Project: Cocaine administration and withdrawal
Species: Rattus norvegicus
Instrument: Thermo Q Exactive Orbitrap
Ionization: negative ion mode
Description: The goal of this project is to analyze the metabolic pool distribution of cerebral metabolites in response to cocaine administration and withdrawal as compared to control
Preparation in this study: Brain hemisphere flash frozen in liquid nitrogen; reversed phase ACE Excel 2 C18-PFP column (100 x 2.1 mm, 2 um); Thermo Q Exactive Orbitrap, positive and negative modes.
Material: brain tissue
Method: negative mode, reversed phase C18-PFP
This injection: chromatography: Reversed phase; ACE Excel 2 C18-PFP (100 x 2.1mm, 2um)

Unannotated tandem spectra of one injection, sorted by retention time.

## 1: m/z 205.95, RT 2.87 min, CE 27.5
  161.87; 1000

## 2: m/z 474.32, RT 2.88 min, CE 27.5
  225.95; 1000
  226.99; 92
  456.25; 51
  166.93; 44

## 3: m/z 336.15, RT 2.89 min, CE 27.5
  256.05; 1000
  257.14; 172

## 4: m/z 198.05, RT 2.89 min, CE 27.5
  180.91; 1000

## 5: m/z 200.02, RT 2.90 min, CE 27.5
  182.89; 1000
  181.93; 315

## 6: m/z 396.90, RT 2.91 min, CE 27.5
  198.00; 1000

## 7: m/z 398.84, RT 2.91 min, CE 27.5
  198.02; 1000
  198.97; 633
  200.02; 328

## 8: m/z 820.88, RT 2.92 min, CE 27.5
  620.02; 1000
  622.02; 555
  621.16; 305
  421.09; 189
  423.09; 85

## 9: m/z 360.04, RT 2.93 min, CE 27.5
  270.01; 1000
  312.06; 505
  198.09; 223
  300.07; 49
  342.02; 43

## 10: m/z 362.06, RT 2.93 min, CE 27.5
  272.08; 1000
  314.07; 604
  271.20; 600
  313.08; 365
  200.07; 264
  270.11; 196
  199.00; 74
  197.99; 67
  301.97; 62
  312.03; 48

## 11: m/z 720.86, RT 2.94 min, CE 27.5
  360.05; 1000
  269.92; 249
  312.14; 112

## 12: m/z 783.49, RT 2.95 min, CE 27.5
  753.46; 1000
  482.31; 412
  765.40; 364
  754.45; 319
  766.48; 101
  483.36; 98
  735.45; 93
  736.41; 40

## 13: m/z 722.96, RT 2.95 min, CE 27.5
  359.99; 1000
  361.07; 310
  270.00; 202
  312.08; 85
  270.96; 72

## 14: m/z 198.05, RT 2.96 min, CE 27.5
  180.93; 1000
  182.05; 43

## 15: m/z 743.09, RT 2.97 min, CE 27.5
  653.02; 1000
  581.06; 422
  563.08; 170
  654.17; 99
  491.06; 62
  582.09; 60
  360.17; 52
  292.07; 49
  270.10; 44

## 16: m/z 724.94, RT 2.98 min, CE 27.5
  362.14; 1000
  360.02; 897
  361.11; 464
  363.05; 333
  271.98; 243
  269.97; 207
  314.07; 104
  312.15; 75
  272.95; 67
  271.03; 62
  313.16; 41

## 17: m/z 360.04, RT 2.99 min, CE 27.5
  269.95; 1000
  312.01; 366
  198.00; 218
  324.11; 72
  341.97; 67
  300.00; 55

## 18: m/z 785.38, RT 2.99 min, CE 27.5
  767.31; 1000

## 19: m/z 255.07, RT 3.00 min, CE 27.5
  240.05; 1000
  211.97; 326
  241.09; 140
  255.12; 59
  213.10; 49

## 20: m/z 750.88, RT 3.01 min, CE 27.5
  375.19; 1000
  255.04; 357

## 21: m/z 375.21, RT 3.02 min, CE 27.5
  255.04; 1000

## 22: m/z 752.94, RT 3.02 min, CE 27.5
  375.13; 1000
  376.20; 592
  255.05; 388
  256.10; 133

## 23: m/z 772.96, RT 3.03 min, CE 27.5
  653.08; 1000
  397.18; 195
  533.25; 112
  753.37; 83
  457.15; 80
  655.20; 66
  535.23; 60
  754.45; 48
  763.71; 44

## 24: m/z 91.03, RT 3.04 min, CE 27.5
  90.97; 1000
  70.89; 83
  58.99; 66
  88.84; 52

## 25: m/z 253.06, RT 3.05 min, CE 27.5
  130.96; 1000
  209.16; 481
  113.08; 139
  178.04; 131
  74.04; 121
  235.09; 107
  210.05; 92
  253.32; 79
  195.98; 54
  86.88; 43
  121.07; 43
  191.03; 42
  233.98; 41

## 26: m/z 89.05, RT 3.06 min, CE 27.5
  88.91; 1000

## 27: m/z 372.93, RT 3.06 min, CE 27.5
  241.04; 1000
  255.05; 778
  283.04; 189
  285.16; 175
  257.10; 130
  243.14; 102
  354.96; 65

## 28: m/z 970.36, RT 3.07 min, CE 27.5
  952.14; 1000
  953.07; 426
  786.10; 405
  737.66; 143
  736.91; 133
  777.13; 101
  745.99; 71
  786.94; 71
  349.19; 58
  961.07; 47

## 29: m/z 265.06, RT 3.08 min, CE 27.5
  193.93; 1000
  205.92; 116
  195.03; 93
  151.92; 44
  222.90; 43

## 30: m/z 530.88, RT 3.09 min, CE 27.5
  265.07; 1000
